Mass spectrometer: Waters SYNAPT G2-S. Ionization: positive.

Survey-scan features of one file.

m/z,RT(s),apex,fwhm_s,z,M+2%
692.404,368,3.9e2,32,-,-
265.111,368,3.7e2,35,-,-
311.236,368,3.6e2,25,-,-
597.305,368,3.4e2,28,-,-
327.380,368,2.6e2,28,-,-
508.302,371,1.4e3,17,-,-
803.243,371,1.2e3,80,-,-
343.294,371,9.1e2,60,-,-
244.155,371,8.7e2,25,-,-
117.103,371,8.5e2,60,-,-
612.189,371,7.8e2,49,-,-
706.133,371,7.2e2,77,-,-
453.209,371,6.4e2,90,-,-
155.011,371,6.3e2,49,-,-
524.295,371,5.6e2,28,-,-
195.123,371,5.1e2,130,-,-
192.139,371,4.9e2,70,-,-
277.109,371,4.8e2,52,-,-
497.234,371,4.6e2,73,-,-
564.264,371,3.6e2,50,-,-
148.096,371,3.1e2,28,-,-
235.014,376,1.4e3,24,-,-
268.263,376,1.2e3,32,-,-
725.221,376,8.1e2,32,-,-
137.329,376,7.6e2,24,-,-
624.313,376,7.4e2,33,-,-
137.358,376,4.5e2,17,-,-
487.506,376,3.9e2,65,-,-
325.211,376,3.7e2,28,-,-
153.041,380,1.3e3,20,-,-
498.282,380,1.3e3,17,-,-
563.296,380,1.3e3,15,-,-
137.124,380,1.3e3,17,-,-
200.086,380,1.1e3,17,-,-
556.289,380,9.8e2,25,-,-
219.036,380,9.8e2,17,-,-
313.052,380,9.6e2,37,-,-
579.294,380,9.1e2,20,-,-
137.300,380,8.7e2,17,-,-
137.309,380,7.7e2,20,-,-
477.355,380,6.8e2,57,-,-
135.067,380,6.4e2,24,-,-
763.207,380,5.5e2,45,-,-
137.238,380,5.4e2,17,-,-
170.166,380,4.6e2,35,-,-
229.155,383,1.5e3,62,-,-
610.368,383,1.4e3,12,-,-
283.122,383,1.2e3,64,-,-
178.144,383,1.1e3,102,-,-
666.397,383,1.0e3,20,-,-
172.153,383,8.7e2,65,-,-
595.282,383,8.0e2,17,-,-
224.128,383,7.5e2,97,-,-
144.102,383,5.7e2,20,-,-
326.964,383,4.2e2,25,-,-
415.252,383,4.0e2,49,-,-
779.153,383,3.8e2,25,-,-
371.327,383,3.8e2,72,-,-
227.184,383,3.7e2,48,-,-
347.313,383,3.4e2,33,-,-
783.570,383,3.2e2,48,-,-
663.450,388,1.3e3,20,-,-
619.086,388,1.2e3,25,-,-
576.124,388,1.2e3,20,-,-
806.563,388,1.0e3,33,1,-
189.179,388,9.4e2,42,-,-
354.182,388,9.1e2,17,-,-
215.139,388,8.0e2,28,-,-
423.161,388,7.3e2,25,-,-
398.175,388,6.3e2,25,-,-
252.170,388,6.2e2,48,-,-
786.593,388,6.0e2,94,-,-
688.188,388,5.6e2,28,-,-
191.056,388,4.6e2,72,-,-
429.234,388,3.2e2,21,-,-
131.050,392,1.5e3,17,-,-
241.998,392,1.3e3,12,-,-
126.024,392,1.1e3,40,-,-
379.136,392,8.6e2,28,-,-
486.504,392,7.9e2,69,-,-
307.121,392,7.2e2,17,-,-
393.239,392,7.1e2,49,-,-
628.376,392,5.0e2,25,-,-
760.572,392,4.7e2,24,-,-
127.033,392,4.7e2,17,-,-
304.212,392,4.6e2,28,-,-
551.627,392,3.7e2,48,-,-
294.205,392,3.4e2,76,-,-
467.186,392,3.1e2,20,-,-
608.384,392,2.9e2,32,-,-
534.299,392,2.8e2,41,-,-
335.108,396,1.3e3,25,-,-
361.366,396,9.8e2,41,-,-
661.306,396,7.9e2,25,-,-
525.372,396,6.5e2,37,-,-
544.337,396,3.7e2,33,-,-
462.265,400,1.6e3,17,-,-
140.107,400,1.4e3,15,-,-
667.313,400,1.1e3,21,1,-
238.101,400,1.1e3,17,-,-
523.357,400,8.5e2,28,1,-
102.055,400,7.4e2,24,-,-
333.066,400,6.9e2,17,-,-
106.112,400,5.7e2,24,-,-
331.208,400,5.1e2,33,-,-
661.289,400,4.7e2,28,-,-
327.196,400,3.5e2,52,-,-
104.310,400,2.8e2,36,-,-
143.073,405,1.5e3,15,-,-
132.081,405,1.5e3,15,-,-
142.066,405,1.1e3,15,-,-
659.289,405,1.0e3,12,-,-
619.319,405,1.0e3,15,-,-
643.311,405,9.1e2,32,1,-
186.101,405,8.0e2,24,-,-
688.196,405,8.0e2,33,-,-
117.058,405,7.2e2,20,-,-
115.055,405,6.8e2,15,-,-
369.383,405,2.5e2,20,-,-
672.364,408,1.4e3,25,1,-
265.034,408,9.0e2,25,-,-
230.139,408,8.9e2,20,-,-
806.575,408,7.8e2,24,1,-
497.340,408,7.7e2,28,-,-
130.065,408,7.7e2,24,-,-
568.339,408,5.2e2,24,-,-
837.219,408,4.3e2,28,-,-
822.754,408,3.3e2,24,-,-
104.288,408,2.2e2,25,-,-
514.331,412,1.5e3,16,-,-
277.072,412,1.4e3,12,-,-
112.897,412,1.3e3,15,-,-
758.566,412,1.1e3,20,1,-
249.060,412,1.1e3,24,-,-
125.018,412,1.0e3,17,-,-
251.046,412,5.9e2,37,-,-
454.218,412,5.7e2,16,-,-
520.339,412,5.6e2,41,-,-
524.369,412,5.5e2,33,-,-
261.216,412,5.1e2,20,-,-
787.614,412,2.6e2,28,-,-
186.077,416,1.3e3,16,-,-
126.055,416,8.3e2,21,-,-
168.065,416,7.1e2,13,-,-
639.342,416,6.3e2,24,-,-
216.090,416,3.7e2,20,-,-
797.280,416,2.4e2,28,-,-
176.875,420,1.3e3,16,-,-
144.066,420,9.5e2,20,-,-
760.208,420,9.5e2,23,-,-
284.334,420,8.7e2,28,-,-
178.874,420,4.0e2,16,-,-
497.234,420,3.1e2,53,-,-
204.087,420,2.7e2,28,-,-
347.182,425,2.9e2,53,-,-
105.103,425,2.7e2,40,-,-
148.113,425,2.4e2,16,-,-
221.186,428,1.5e3,15,-,-
104.320,428,3.8e2,16,-,-
611.192,428,3.8e2,60,-,-
200.077,433,1.4e3,20,-,-
118.311,433,9.1e2,12,-,-
251.008,433,8.9e2,25,-,-
235.031,433,8.0e2,25,-,-
212.978,433,7.2e2,16,-,-
118.247,433,5.5e2,20,-,-
118.148,433,4.3e2,25,-,-
118.159,433,2.7e2,20,-,-
242.099,436,1.4e3,12,-,-
118.324,436,8.5e2,25,-,-
118.331,436,6.2e2,28,-,-
118.301,436,5.5e2,20,-,-
347.325,436,5.3e2,28,-,-
118.343,436,4.9e2,40,-,-
486.496,436,4.6e2,36,-,-
159.065,436,4.0e2,23,-,-
483.218,436,2.9e2,60,-,-
527.245,436,2.7e2,64,-,-
360.010,440,9.7e2,15,-,-
118.286,440,7.9e2,25,-,-
118.198,440,5.3e2,20,-,-
118.318,440,5.2e2,25,-,-
118.154,440,4.4e2,20,-,-
118.166,440,4.3e2,33,-,-
114.051,440,3.6e2,16,-,-
375.356,440,3.3e2,28,-,-
366.160,440,1.8e2,31,-,-
223.034,444,9.8e2,16,-,-
104.053,444,8.9e2,16,-,-
150.058,444,7.4e2,16,-,-
118.338,444,6.9e2,28,-,-
260.149,444,6.0e2,16,-,-
118.350,444,5.6e2,23,-,-
200.127,444,5.3e2,20,-,-
118.205,444,5.1e2,28,-,-
118.174,444,4.8e2,13,-,-
188.005,444,4.4e2,16,-,-
368.424,444,3.9e2,41,-,-
144.927,444,3.5e2,33,-,-
118.073,444,2.1e2,25,-,-
